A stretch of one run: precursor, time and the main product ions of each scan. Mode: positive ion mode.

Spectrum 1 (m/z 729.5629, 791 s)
above 70% of base peak: 729.563
30-70%: 726.618
10-30%: 727.612	726.575	725.604	490.380	236.151	122.095
below 10%: 695.663	506.431	483.303	252.147	237.151	136.035

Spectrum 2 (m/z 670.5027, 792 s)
above 70% of base peak: 670.503
10-30%: 558.373	447.253	446.251
below 10%: 668.556	629.371	559.380	432.372	416.320	337.295	316.114	254.146	193.123	177.089

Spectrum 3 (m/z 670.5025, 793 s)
above 70% of base peak: 670.502
30-70%: 558.372
10-30%: 559.378
below 10%: 447.243	446.248	413.328	335.127	334.303	334.131	236.151	177.083

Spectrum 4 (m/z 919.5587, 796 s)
above 70% of base peak: 919.559
30-70%: 635.286	460.217
10-30%: 917.170	652.283	651.280	636.285	608.269	606.284	593.278	592.259	591.258	520.247	492.251

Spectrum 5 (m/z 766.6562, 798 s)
above 70% of base peak: 766.652
30-70%: 502.408	500.396
10-30%: 764.633	763.574	501.397	236.148
below 10%: 764.456	762.672	510.404	490.368	484.394	483.384	482.381

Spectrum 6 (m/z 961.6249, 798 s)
above 70% of base peak: 961.626	958.661
30-70%: 959.662	349.131
10-30%: 959.291	957.638	902.593	901.601	898.635	388.179	367.141	331.118	321.133
below 10%: 350.135

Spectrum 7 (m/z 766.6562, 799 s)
above 70% of base peak: 766.656
10-30%: 765.145	764.648	763.518	503.414	502.407	500.394	236.150
below 10%: 559.495	501.396	484.398	252.140	200.122	153.092

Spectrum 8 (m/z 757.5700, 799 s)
above 70% of base peak: 757.567
30-70%: 754.622
10-30%: 755.622	755.545	645.447	516.385	515.386	431.255
below 10%: 755.494	712.375	432.238	355.071	252.142	186.158

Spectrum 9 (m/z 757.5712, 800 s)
above 70% of base peak: 757.569
10-30%: 755.617	754.621	645.438	515.380	432.233	371.105
below 10%: 488.370	483.363	431.251	355.072	281.048	252.137	223.064

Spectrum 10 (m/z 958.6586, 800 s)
above 70% of base peak: 958.654
30-70%: 349.126
10-30%: 956.635	955.604	898.631	786.510	405.190	285.113
below 10%: 901.589	478.391	406.182	350.130	331.119	123.844

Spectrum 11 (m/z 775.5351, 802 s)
above 70% of base peak: 775.531
10-30%: 663.410
below 10%: 773.700	773.602	773.531	773.418	771.630	664.422	349.910	255.082	253.160	243.173	236.147	221.084

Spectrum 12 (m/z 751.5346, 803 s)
above 70% of base peak: 751.533
10-30%: 497.310	495.291
below 10%: 749.567	749.505	747.650	710.381	709.383	523.326	498.311	496.301	470.283	469.275	313.277

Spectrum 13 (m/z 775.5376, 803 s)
above 70% of base peak: 775.536
10-30%: 773.588	663.405
below 10%: 773.416	772.511	771.620	715.510	665.422	605.403	589.327	553.312	267.083	252.146	134.103

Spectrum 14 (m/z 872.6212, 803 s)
above 70% of base peak: 872.623
30-70%: 870.566	869.558	596.252	595.254	591.260
10-30%: 812.612	761.524	760.507	637.294	593.264	592.270	323.107	259.097

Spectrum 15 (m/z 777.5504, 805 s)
above 70% of base peak: 777.547
30-70%: 775.529
10-30%: 665.398	663.404	495.292	285.099
below 10%: 774.594	717.529	524.338	523.336	496.288	482.378	406.317	267.088

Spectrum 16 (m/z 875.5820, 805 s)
above 70% of base peak: 875.576
30-70%: 873.625	872.618	323.111
10-30%: 873.705	873.548	816.570	815.555	536.233	433.234	432.228	306.105	305.101	277.111

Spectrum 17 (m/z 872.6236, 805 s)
above 70% of base peak: 872.617
30-70%: 870.581	591.258
10-30%: 869.636	869.555	815.560	596.259	595.253	592.265	535.226	432.230	323.116	305.102	259.095

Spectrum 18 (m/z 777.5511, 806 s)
above 70% of base peak: 777.550
10-30%: 775.535	523.326	495.292
below 10%: 664.415	663.403	524.337	511.357	496.294	311.261	267.089	259.080	221.084	135.121

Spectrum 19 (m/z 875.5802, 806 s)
above 70% of base peak: 875.585
30-70%: 873.627	872.618	432.230
10-30%: 871.600	857.559	816.569	815.558	597.274	595.252	433.227	414.223	323.115
below 10%: 305.102

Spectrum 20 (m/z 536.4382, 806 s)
above 70% of base peak: 536.436
30-70%: 445.387	444.376
10-30%: 268.213	267.209	254.199	221.132	177.162	169.100	159.118	145.098	143.089	119.087	105.070

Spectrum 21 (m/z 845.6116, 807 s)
above 70% of base peak: 845.614	843.587
10-30%: 842.641	785.592	784.597	783.598	779.563	778.554	777.550	733.492	297.094	279.090	277.158	235.097

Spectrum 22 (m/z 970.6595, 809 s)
above 70% of base peak: 970.660
10-30%: 910.633	692.342	691.346	690.341	609.276	418.188
below 10%: 968.754	968.639	967.640	858.507	587.378	372.182	354.165

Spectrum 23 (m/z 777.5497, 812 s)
above 70% of base peak: 777.547
10-30%: 775.536	497.308	495.290
below 10%: 523.325	521.309	517.399	514.391	498.306	496.296	413.381	337.280	311.251	267.087

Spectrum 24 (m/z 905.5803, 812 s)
above 70% of base peak: 905.578
30-70%: 903.561	627.281	567.256
10-30%: 902.550	901.666	628.287	626.269	625.262	624.263	608.257	607.251	565.248	547.236

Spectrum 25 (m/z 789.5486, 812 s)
above 70% of base peak: 789.547
10-30%: 787.599	786.575	548.390
below 10%: 785.582	679.451	678.465	677.423	617.393	566.276	484.434	310.106	214.151	207.098

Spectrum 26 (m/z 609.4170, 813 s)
above 70% of base peak: 609.414
below 10%: 607.581	607.519	606.514	606.436	372.352	369.199	315.149	311.297	181.121	146.117	137.139	122.096

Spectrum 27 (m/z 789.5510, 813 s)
above 70% of base peak: 789.547
10-30%: 787.595	786.584	730.529	729.517	679.445	678.432	677.424	674.458
below 10%: 785.571	675.466	562.339	279.089	235.092

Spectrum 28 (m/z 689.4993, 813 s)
above 70% of base peak: 689.497
30-70%: 687.520
10-30%: 686.553	578.376	577.365	465.246
below 10%: 686.999	685.532	685.359	353.133	286.133	273.110	122.092

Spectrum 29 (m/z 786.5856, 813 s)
above 70% of base peak: 786.585
30-70%: 677.422
10-30%: 784.606	784.560	783.670	783.620	674.466	617.403	454.180	361.229	353.161	279.088	251.094	235.094

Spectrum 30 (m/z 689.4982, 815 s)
above 70% of base peak: 689.497
30-70%: 577.368
10-30%: 687.532	687.471	686.538	579.399	578.383	465.242
below 10%: 467.244	466.246	389.278	305.170	293.177	207.099

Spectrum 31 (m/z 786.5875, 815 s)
above 70% of base peak: 786.583
30-70%: 729.529	677.426	279.086
10-30%: 784.574	730.526	678.440	674.455	617.402	565.296	505.278	297.095	235.099	207.097

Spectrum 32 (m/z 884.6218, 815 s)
above 70% of base peak: 884.617	609.271	591.259
30-70%: 610.276	608.265	592.265	549.248	531.242
10-30%: 870.572	593.272	559.236	548.240	532.241	374.169

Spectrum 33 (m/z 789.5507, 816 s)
above 70% of base peak: 789.547
10-30%: 787.588	786.582	730.529	729.527	677.422	297.098	279.086
below 10%: 618.399	617.401	505.276	280.089	235.096	207.102

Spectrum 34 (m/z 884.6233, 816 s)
above 70% of base peak: 884.620	591.256
30-70%: 609.266	593.278	592.261	549.251
10-30%: 870.556	610.275	608.264	559.234	531.238	430.078	374.160	122.098

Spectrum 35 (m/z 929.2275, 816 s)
above 70% of base peak: 929.218
30-70%: 609.268	356.070	355.067
10-30%: 651.272	610.268	429.084	373.098	371.100	360.024	299.062	285.011	281.053	223.064

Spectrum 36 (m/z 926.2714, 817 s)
above 70% of base peak: 355.069
30-70%: 445.120	430.090	429.083	371.099	359.023	356.069
10-30%: 926.270	446.120	373.099	372.098	299.062	266.997	223.064

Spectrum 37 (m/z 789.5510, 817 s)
above 70% of base peak: 789.547
10-30%: 729.524	279.086
below 10%: 787.589	786.583	730.528	677.419	618.401	617.400	297.095	251.089	235.097	217.085	207.101

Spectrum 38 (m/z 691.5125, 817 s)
above 70% of base peak: 691.510
10-30%: 689.502	579.386
below 10%: 688.525	688.462	688.402	581.404	580.392	577.359	539.346	468.253	467.259	391.257	331.183

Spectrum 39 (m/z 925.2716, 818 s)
above 70% of base peak: 371.101	355.070
30-70%: 445.117	372.102	359.028	356.070	341.016	299.063	285.008
10-30%: 430.088	429.088	361.026	357.067	281.050

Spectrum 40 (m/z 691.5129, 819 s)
above 70% of base peak: 691.512
30-70%: 689.494
10-30%: 579.386	467.262
below 10%: 689.398	688.524	620.578	580.387	577.357	466.242	465.241	442.290	380.311	352.285

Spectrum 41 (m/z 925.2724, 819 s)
above 70% of base peak: 371.102	355.070
30-70%: 445.120	372.103	356.073	299.061	223.062
10-30%: 429.086	373.098	359.026	341.018	285.011	281.053	267.002

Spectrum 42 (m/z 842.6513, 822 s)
above 70% of base peak: 840.631	785.593	279.087	207.101
30-70%: 842.647	839.631	786.596	733.492	673.472	621.359	561.345	297.094	235.097
10-30%: 565.247

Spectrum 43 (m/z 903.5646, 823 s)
above 70% of base peak: 903.565
30-70%: 901.546	661.299	607.258	575.266
10-30%: 887.558	886.562	884.531	883.529	609.263	608.263	591.254	576.268	515.246

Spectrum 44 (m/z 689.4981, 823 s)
above 70% of base peak: 689.500
30-70%: 577.372
10-30%: 620.557	579.383	465.247
below 10%: 687.544	687.465	686.534	580.389	544.376	467.255	459.309	447.236	411.349

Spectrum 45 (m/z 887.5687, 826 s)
above 70% of base peak: 887.569
30-70%: 885.627	884.621	593.269
10-30%: 885.549	594.276	592.265	533.253
below 10%: 868.552	827.543	824.605	712.473	609.273	329.156

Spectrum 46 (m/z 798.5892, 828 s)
above 70% of base peak: 798.588
10-30%: 796.591	795.629	686.461
below 10%: 795.534	794.640	744.527	688.466	687.453	574.315	533.249	521.302	484.372	462.200

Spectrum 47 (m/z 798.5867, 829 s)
above 70% of base peak: 798.586
10-30%: 795.584	687.464	686.468	598.487
below 10%: 796.625	794.744	794.654	794.547	737.531	631.457	486.333	317.238	234.181

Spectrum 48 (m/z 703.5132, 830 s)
above 70% of base peak: 703.512
10-30%: 592.390	591.387	479.260
below 10%: 701.574	701.540	700.919	700.571	699.582	472.362	462.256	461.251	367.134	164.096

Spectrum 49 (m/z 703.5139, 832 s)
above 70% of base peak: 703.513
10-30%: 591.388
below 10%: 701.557	700.577	699.567	593.394	592.390	517.315	480.267	479.264	472.362	461.254	367.136	164.093

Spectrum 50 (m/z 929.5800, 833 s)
above 70% of base peak: 929.580	651.283
30-70%: 652.287	609.269	608.264	591.264
10-30%: 653.287	650.276	610.274	592.266
below 10%: 654.288	611.291	593.263	549.254

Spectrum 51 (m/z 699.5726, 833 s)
above 70% of base peak: 591.387
10-30%: 699.576	697.586	696.615	592.391	479.264	439.263	253.068	235.064	163.080
below 10%: 696.577	480.269	461.251	458.383

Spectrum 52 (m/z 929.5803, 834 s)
above 70% of base peak: 929.584	651.283	591.264
30-70%: 652.287	609.271	608.267	592.267
10-30%: 653.292	650.280	610.274
below 10%: 887.565	607.255	593.271	549.255

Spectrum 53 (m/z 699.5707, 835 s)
above 70% of base peak: 591.391
10-30%: 699.580	697.596	696.606	592.389	479.266	458.382	253.075	209.082
below 10%: 349.140	327.144	322.168	236.149	179.072

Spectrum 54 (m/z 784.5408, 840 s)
above 70% of base peak: 122.096
10-30%: 664.457	124.089	123.097
below 10%: 781.534	764.648	663.449	551.335	495.262	128.109	119.125	118.120	107.074

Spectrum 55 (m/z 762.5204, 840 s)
above 70% of base peak: 663.451	495.261
30-70%: 664.456
10-30%: 665.457	608.389	607.390	552.330	551.326	500.397	496.269	439.207
below 10%: 762.525	102.126	100.077

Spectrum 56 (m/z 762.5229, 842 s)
above 70% of base peak: 663.451
30-70%: 664.456	551.331	495.265
10-30%: 725.370	665.463	607.391	552.326	496.268	440.206	439.201	100.073
below 10%: 500.403	497.266

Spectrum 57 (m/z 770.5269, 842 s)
above 70% of base peak: 108.081
10-30%: 770.529	767.592	727.379	726.376	109.080
below 10%: 768.630	767.637	766.649	725.368	663.526	663.447	495.263	439.201

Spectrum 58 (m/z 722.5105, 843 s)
above 70% of base peak: 685.435
30-70%: 686.438
10-30%: 663.454	495.265
below 10%: 722.511	703.447	664.456	607.389	553.328	552.330	551.329	496.268	440.205	439.204

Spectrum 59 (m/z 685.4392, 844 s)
above 70% of base peak: 685.437
below 10%: 685.363

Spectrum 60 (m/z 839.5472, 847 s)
above 70% of base peak: 839.545	567.298
30-70%: 568.298	566.286
10-30%: 175.123
below 10%: 837.471	569.306	550.285	540.295	494.272	279.083	177.141	176.124	172.112

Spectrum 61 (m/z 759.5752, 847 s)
above 70% of base peak: 759.573
10-30%: 663.453	648.451	647.449	551.333
below 10%: 757.634	756.642	664.467	552.334	536.327	535.322	500.395	439.206	94.067

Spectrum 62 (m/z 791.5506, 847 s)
above 70% of base peak: 791.548	128.107
10-30%: 789.458	129.110	128.145	124.088
below 10%: 789.503	787.585	787.503	666.471	568.306	567.289	495.260	130.164

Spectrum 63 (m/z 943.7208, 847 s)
above 70% of base peak: 943.724
10-30%: 831.594	565.248
below 10%: 941.719	941.617	940.683	719.464	668.287	649.265	626.270	610.895	608.249	607.252	277.174

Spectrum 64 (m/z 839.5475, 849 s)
above 70% of base peak: 567.297
30-70%: 839.548	568.300	566.290
below 10%: 837.632	837.470	609.263	569.302	539.292	523.265	494.266	493.258	176.143	175.125

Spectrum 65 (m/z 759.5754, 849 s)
above 70% of base peak: 759.574
10-30%: 648.450	647.448	535.323
below 10%: 757.608	755.599	589.158	536.323	517.317	339.901	327.197	251.096	211.099	94.065

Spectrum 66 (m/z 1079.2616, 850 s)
above 70% of base peak: 1079.265
30-70%: 1077.262
10-30%: 1075.814	1075.722	1075.290	429.093	371.103	361.022	360.032	358.102	355.091	355.061
below 10%: 357.064	343.014

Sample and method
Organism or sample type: Cyanobacteria
Mass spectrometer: maXis
Preparation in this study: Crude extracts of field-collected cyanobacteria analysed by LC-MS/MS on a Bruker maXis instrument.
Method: maXis LC-MS/MS
Material: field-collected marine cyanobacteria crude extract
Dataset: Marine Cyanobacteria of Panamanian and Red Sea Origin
